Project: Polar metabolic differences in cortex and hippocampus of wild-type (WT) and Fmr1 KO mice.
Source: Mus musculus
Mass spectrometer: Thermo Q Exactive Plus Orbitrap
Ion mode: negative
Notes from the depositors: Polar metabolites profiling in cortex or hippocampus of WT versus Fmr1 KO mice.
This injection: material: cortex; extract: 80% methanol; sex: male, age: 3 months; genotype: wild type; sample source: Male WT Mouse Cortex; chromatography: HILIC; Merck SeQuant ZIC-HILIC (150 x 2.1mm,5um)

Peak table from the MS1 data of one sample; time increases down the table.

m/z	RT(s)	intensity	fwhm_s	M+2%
425.081	621	2.0e5	19	-
182.996	621	1.8e5	17	-
108.037	621	7.9e4	16	-
124.050	621	5.5e4	7	-
89.020	621	5.1e4	27	-
303.112	621	4.4e4	9	-
666.142	621	3.5e5	17	-
380.015	621	2.4e5	27	-
286.070	621	9.1e4	14	-
244.046	621	8.5e4	19	-
630.279	621	6.6e4	30	-
604.118	621	4.1e4	15	-
362.021	621	4.0e4	6	-
130.032	622	4.1e5	19	-
109.039	622	2.6e5	10	-
132.056	622	2.3e5	22	-
83.024	622	1.9e5	7	-
356.387	622	1.8e5	20	-
157.051	622	1.1e5	19	-
92.024	622	1.0e5	7	-
136.050	622	9.2e4	7	-
163.061	622	8.6e4	25	-
81.044	622	7.8e4	7	-
123.055	622	7.0e4	22	-
127.075	622	6.5e4	65	-
110.035	622	5.7e4	7	-
125.035	622	5.3e4	6	-
156.066	622	5.3e4	23	-
303.055	622	4.7e4	13	-
86.023	622	4.4e4	6	-
198.078	622	4.2e4	13	-
356.722	623	5.4e4	19	-
644.294	623	3.9e4	26	-
622.081	624	2.2e5	14	-
200.056	624	1.9e5	20	-
285.060	624	8.5e4	16	-
80.964	624	7.4e4	7	-
156.029	624	7.0e4	13	-
318.094	624	6.4e4	26	-
147.067	624	6.2e4	7	-
688.123	624	5.3e4	13	-
259.094	624	5.2e4	19	-
261.008	624	4.5e4	23	-
130.050	625	2.0e5	7	-
145.061	625	1.7e5	7	-
145.051	625	1.5e5	20	-
90.008	625	1.5e5	20	-
171.067	625	1.1e5	22	-
91.029	625	1.0e5	22	-
120.056	625	1.0e5	22	-
118.040	625	9.6e4	19	-
114.018	625	8.4e4	10	-
548.044	625	7.6e4	13	-
186.078	625	6.4e4	7	-
428.098	625	6.1e4	3	-
127.050	625	5.2e4	19	-
202.073	625	5.1e4	17	-
137.040	625	5.0e4	9	-
491.081	625	2.3e5	20	-
608.178	625	1.7e5	20	-
513.022	625	6.8e4	16	-
459.066	625	4.7e4	14	-
501.088	625	4.4e4	14	-
285.094	625	4.3e4	5	-
569.239	627	9.3e4	20	-
423.042	627	7.2e4	19	-
129.042	627	5.0e4	14	-
110.999	627	4.3e4	55	-
535.586	627	2.9e5	25	-
325.064	627	1.6e5	19	-
402.011	628	3.1e5	19	-
121.518	628	6.2e4	21	-
126.027	628	3.7e4	12	-
370.978	628	2.0e5	21	-
130.040	629	1.3e5	19	-
121.051	629	1.0e5	33	-
257.078	629	5.6e4	19	-
332.021	629	4.3e4	22	-
254.991	630	1.7e5	33	-
657.096	630	3.7e4	16	-
260.026	631	3.9e5	33	-
133.051	631	8.2e4	19	-
95.024	631	4.2e4	9	-
172.062	631	4.2e4	19	-
187.062	631	4.0e4	6	-
215.128	631	3.9e4	14	-
446.019	631	3.8e4	14	-
545.103	631	3.6e5	13	5
378.981	631	6.6e4	17	-
125.023	632	3.4e5	16	-
83.024	632	1.3e5	13	-
243.062	632	1.1e5	17	-
332.031	632	7.5e4	21	-
535.116	632	7.4e4	14	-
80.964	632	6.9e4	10	-
162.066	632	6.0e4	9	-
124.050	632	4.3e4	12	-
118.950	632	3.7e4	12	-
445.015	633	2.9e5	19	-
501.042	633	1.0e5	13	-
281.004	633	8.8e4	23	-
475.061	634	1.0e5	14	-
402.080	634	4.5e4	12	-
100.039	634	4.1e4	52	-
259.008	634	3.7e4	28	-
132.867	635	5.2e4	13	-
198.917	635	3.6e4	17	-
242.015	636	4.3e4	14	-
665.069	637	1.4e5	23	-
416.966	637	9.1e4	20	-
107.049	637	5.2e4	94	-
136.948	637	3.6e4	38	-
387.045	637	3.6e4	9	-
519.052	637	3.6e5	19	7
549.098	637	8.1e4	11	-
209.030	638	1.7e5	26	-
304.079	638	1.2e5	17	-
254.913	638	1.0e5	33	-
398.955	638	7.5e4	17	-
149.008	640	6.2e4	17	-
613.035	640	1.3e5	15	-
457.051	640	1.1e5	11	-
318.989	640	7.4e4	16	-
352.969	640	6.6e4	18	-
566.106	640	6.0e4	14	-
472.964	640	4.6e4	19	-
518.085	641	1.7e5	15	-
214.996	641	8.6e4	16	-
189.131	641	4.4e4	83	-
314.880	641	3.9e4	22	-
414.977	641	3.7e4	15	-
337.000	643	1.9e5	16	-
338.066	643	5.4e4	14	-
118.997	643	5.2e4	15	-
707.018	643	4.8e4	12	-
89.026	643	3.9e4	6	-
176.499	643	3.8e4	15	-
374.986	643	1.4e5	18	-
427.005	644	2.2e5	13	-
165.040	644	2.0e5	25	-
234.913	644	7.7e4	23	-
871.176	644	6.4e4	15	-
143.034	644	5.2e4	26	-
190.035	644	5.2e4	13	-
450.982	644	4.9e4	17	-
341.109	644	4.4e4	25	-
520.987	644	3.8e4	12	-
273.038	644	2.4e5	16	-
567.068	644	5.8e4	16	-
111.008	645	2.3e5	10	-
138.019	645	4.6e4	120	-
352.021	646	5.3e4	19	-
338.005	647	6.8e4	25	-
186.078	647	5.8e4	12	-
189.077	647	4.4e4	9	-
99.044	647	4.1e4	20	-
199.133	647	3.6e4	13	-
611.105	647	5.6e4	20	-
313.004	647	5.4e4	18	-
148.963	648	2.0e5	12	-
306.067	648	1.9e5	17	-
187.024	648	1.1e5	26	-
304.061	648	8.1e4	19	-
505.062	648	7.6e4	16	-
259.011	648	5.4e4	12	-
105.045	648	5.0e4	12	-
965.157	648	4.5e4	15	-
198.954	648	3.7e4	52	-
226.941	649	4.0e5	23	-
322.930	649	1.8e5	15	-
474.059	649	6.3e4	15	-
667.065	650	2.0e5	25	56
156.935	650	1.7e5	17	-
145.051	650	1.5e5	15	-
92.024	650	8.4e4	10	-
122.035	650	8.4e4	7	-
136.051	650	8.3e4	9	-
148.051	650	8.3e4	12	-
134.035	650	7.7e4	9	-
687.107	650	7.4e4	22	-
113.034	650	6.4e4	57	-
107.043	650	6.4e4	10	-
211.001	650	5.7e4	23	-
93.008	650	5.7e4	7	-
124.050	650	5.5e4	7	-
150.066	650	5.4e4	23	-
218.012	650	5.2e4	15	-
107.024	650	4.8e4	9	-
149.046	650	4.8e4	7	-
162.066	650	4.7e4	12	-
175.062	650	4.7e4	10	-
147.067	650	4.5e4	12	-
86.023	650	3.9e4	36	-
187.062	650	3.7e4	7	-
144.056	650	3.6e4	12	-
202.072	650	3.6e4	23	-
334.958	651	1.8e5	15	-
168.981	651	1.2e5	17	-
167.978	651	7.7e4	19	-
649.100	651	6.4e4	20	-
